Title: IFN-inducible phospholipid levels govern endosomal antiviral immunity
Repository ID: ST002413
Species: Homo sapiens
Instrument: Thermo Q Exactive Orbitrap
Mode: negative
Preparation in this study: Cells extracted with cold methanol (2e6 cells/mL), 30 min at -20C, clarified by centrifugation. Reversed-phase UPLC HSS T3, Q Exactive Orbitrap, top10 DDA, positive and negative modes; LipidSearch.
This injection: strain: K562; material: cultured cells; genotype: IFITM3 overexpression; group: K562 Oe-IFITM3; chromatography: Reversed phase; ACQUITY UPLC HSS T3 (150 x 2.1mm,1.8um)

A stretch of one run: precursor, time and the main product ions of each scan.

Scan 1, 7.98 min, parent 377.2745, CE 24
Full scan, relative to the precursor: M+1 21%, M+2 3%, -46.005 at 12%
>25%	56.648 / 59.114 / 61.360 / 167.446 / 195.980 / 279.972 / 290.226

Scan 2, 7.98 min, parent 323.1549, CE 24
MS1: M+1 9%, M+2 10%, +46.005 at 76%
>25%	191.056 / 323.153
5-25%	61.987 / 75.086 / 224.242 / 238.985 / 309.031

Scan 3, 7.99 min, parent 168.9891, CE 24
>25%	61.987 / 83.024 / 125.096 / 168.989
5-25%	54.952 / 72.880

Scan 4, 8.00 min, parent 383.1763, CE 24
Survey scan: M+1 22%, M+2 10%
>25%	59.013 / 323.155
5-25%	61.094 / 256.947

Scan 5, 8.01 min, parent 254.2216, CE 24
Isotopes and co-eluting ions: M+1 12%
>25%	254.222
5-25%	73.874

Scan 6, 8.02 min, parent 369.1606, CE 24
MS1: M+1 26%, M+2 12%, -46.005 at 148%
>25%	75.918 / 76.970 / 100.950 / 108.105 / 169.894 / 272.948

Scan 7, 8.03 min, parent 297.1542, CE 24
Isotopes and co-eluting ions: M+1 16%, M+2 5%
>25%	297.154
<5%	55.920 / 92.073 / 92.077 / 199.180

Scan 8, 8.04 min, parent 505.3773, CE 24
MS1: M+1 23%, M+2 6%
>25%	59.012 / 151.811 / 353.426 / 448.691

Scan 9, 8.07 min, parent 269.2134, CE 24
>25%	59.013 / 269.214
5-25%	57.083 / 82.042 / 200.883

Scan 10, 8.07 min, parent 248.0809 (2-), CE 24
>25%	248.081
5-25%	64.377 / 79.213 / 93.451 / 103.247 / 104.480 / 138.127 / 142.604 / 151.924 / 259.997 / 263.987 / 305.743 / 327.404 / 344.481 / 409.943

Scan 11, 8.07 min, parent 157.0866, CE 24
>25%	100.933 / 113.925 / 115.920
5-25%	57.974 / 59.012 / 98.938 / 113.096 / 157.086
<5%	80.084 / 89.023 / 111.005 / 111.081 / 116.927 / 130.041

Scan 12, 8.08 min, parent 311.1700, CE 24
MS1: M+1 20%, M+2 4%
>25%	311.170
<5%	59.013 / 71.912 / 74.033 / 100.930 / 183.012

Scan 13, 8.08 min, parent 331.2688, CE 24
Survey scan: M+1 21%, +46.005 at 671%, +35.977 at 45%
>25%	331.268
5-25%	64.041 / 69.996 / 148.065 / 175.988 / 240.899 / 260.323 / 302.105

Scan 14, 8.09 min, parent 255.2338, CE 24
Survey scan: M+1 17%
>25%	255.234
5-25%	253.218

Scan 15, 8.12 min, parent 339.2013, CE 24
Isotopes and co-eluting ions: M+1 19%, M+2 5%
>25%	339.201
<5%	52.032 / 61.987 / 69.925 / 148.031

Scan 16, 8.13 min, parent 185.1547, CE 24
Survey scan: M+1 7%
>25%	185.154
5-25%	61.987 / 100.932 / 115.920 / 132.160 / 183.139

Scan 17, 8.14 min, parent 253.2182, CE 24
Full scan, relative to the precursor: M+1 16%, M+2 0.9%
>25%	253.218
<5%	209.000

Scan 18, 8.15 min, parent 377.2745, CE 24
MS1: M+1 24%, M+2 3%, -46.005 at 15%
>25%	60.157 / 73.754 / 92.074 / 97.366 / 123.263 / 142.517 / 172.752

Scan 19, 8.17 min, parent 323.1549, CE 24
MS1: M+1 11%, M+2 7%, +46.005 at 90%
>25%	92.076 / 191.056 / 323.154
5-25%	68.941

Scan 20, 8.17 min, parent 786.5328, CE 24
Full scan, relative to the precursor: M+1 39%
>25%	108.952 / 152.995 / 281.251 / 375.443 / 547.312

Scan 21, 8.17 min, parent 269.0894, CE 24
>25%	59.012 / 267.233
5-25%	72.891 / 159.195

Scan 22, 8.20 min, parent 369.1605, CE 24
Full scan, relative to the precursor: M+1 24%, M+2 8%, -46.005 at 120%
>25%	68.894 / 69.379 / 69.486 / 69.833 / 70.384 / 129.525 / 138.792 / 276.299 / 351.728

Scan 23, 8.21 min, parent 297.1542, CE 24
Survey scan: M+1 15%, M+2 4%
>25%	297.154
5-25%	92.072 / 92.078
<5%	52.962 / 72.928 / 79.033 / 102.118 / 115.157

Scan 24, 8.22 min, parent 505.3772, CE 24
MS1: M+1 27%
>25%	59.013
5-25%	92.965 / 311.325 / 443.367

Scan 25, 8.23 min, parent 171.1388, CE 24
>25%	127.112 / 154.947 / 171.138
5-25%	50.059 / 59.012 / 61.987 / 69.902 / 71.049 / 89.023 / 92.075

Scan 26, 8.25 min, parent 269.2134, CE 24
>25%	59.012 / 269.213
5-25%	52.901 / 59.037 / 73.947 / 150.957 / 267.233

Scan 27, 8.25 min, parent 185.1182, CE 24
>25%	185.118
5-25%	83.024 / 115.920 / 116.927 / 141.128 / 183.003 / 183.139

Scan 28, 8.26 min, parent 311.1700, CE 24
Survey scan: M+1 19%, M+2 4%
>25%	311.170
<5%	59.012 / 61.987 / 183.012 / 213.875

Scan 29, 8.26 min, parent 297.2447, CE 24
>25%	297.244
5-25%	239.266

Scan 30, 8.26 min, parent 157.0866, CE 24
>25%	115.920
5-25%	57.974 / 59.012 / 98.938 / 100.932 / 113.925 / 157.087
<5%	57.037 / 65.013 / 72.915 / 89.023 / 99.925 / 102.014 / 113.096 / 116.928 / 120.931 / 130.041

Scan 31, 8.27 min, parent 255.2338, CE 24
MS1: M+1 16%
>25%	255.233
<5%	253.218

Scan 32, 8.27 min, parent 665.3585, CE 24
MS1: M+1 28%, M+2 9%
>25%	477.021 / 568.752 / 665.360
5-25%	53.061 / 54.915 / 56.064 / 74.011 / 92.076 / 432.427 / 487.292

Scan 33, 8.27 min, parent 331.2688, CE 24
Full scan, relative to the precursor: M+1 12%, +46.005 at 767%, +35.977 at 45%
>25%	170.845 / 331.269
5-25%	119.950 / 202.979

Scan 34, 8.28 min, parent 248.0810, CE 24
>25%	248.080
5-25%	54.947 / 66.141 / 215.640

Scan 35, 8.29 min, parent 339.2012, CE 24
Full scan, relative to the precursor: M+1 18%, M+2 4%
>25%	339.201
<5%	61.987 / 67.616 / 100.513 / 106.628 / 174.382 / 225.534

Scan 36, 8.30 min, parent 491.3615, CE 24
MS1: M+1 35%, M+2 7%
>25%	59.948 / 60.088 / 90.072 / 95.894 / 172.222 / 177.783 / 186.799 / 331.986

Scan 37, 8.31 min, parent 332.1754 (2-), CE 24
>25%	92.075 / 332.175
5-25%	53.387 / 53.712 / 58.962 / 73.938 / 77.572 / 99.188 / 99.920 / 107.070 / 109.881 / 117.688 / 134.554 / 150.080 / 163.033 / 194.739 / 284.505 / 291.956 / 435.203

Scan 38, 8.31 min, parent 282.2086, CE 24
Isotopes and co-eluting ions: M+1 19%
>25%	70.070 / 76.922 / 273.340 / 282.207

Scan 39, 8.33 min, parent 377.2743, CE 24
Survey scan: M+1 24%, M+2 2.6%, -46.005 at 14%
>25%	50.569 / 58.195 / 62.402 / 92.072 / 92.077 / 106.296 / 142.214 / 182.260

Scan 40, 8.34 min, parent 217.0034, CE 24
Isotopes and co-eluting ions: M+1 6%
>25%	59.013 / 174.992 / 215.010 / 217.003
5-25%	61.987 / 94.953 / 100.975 / 116.927 / 171.885 / 215.052
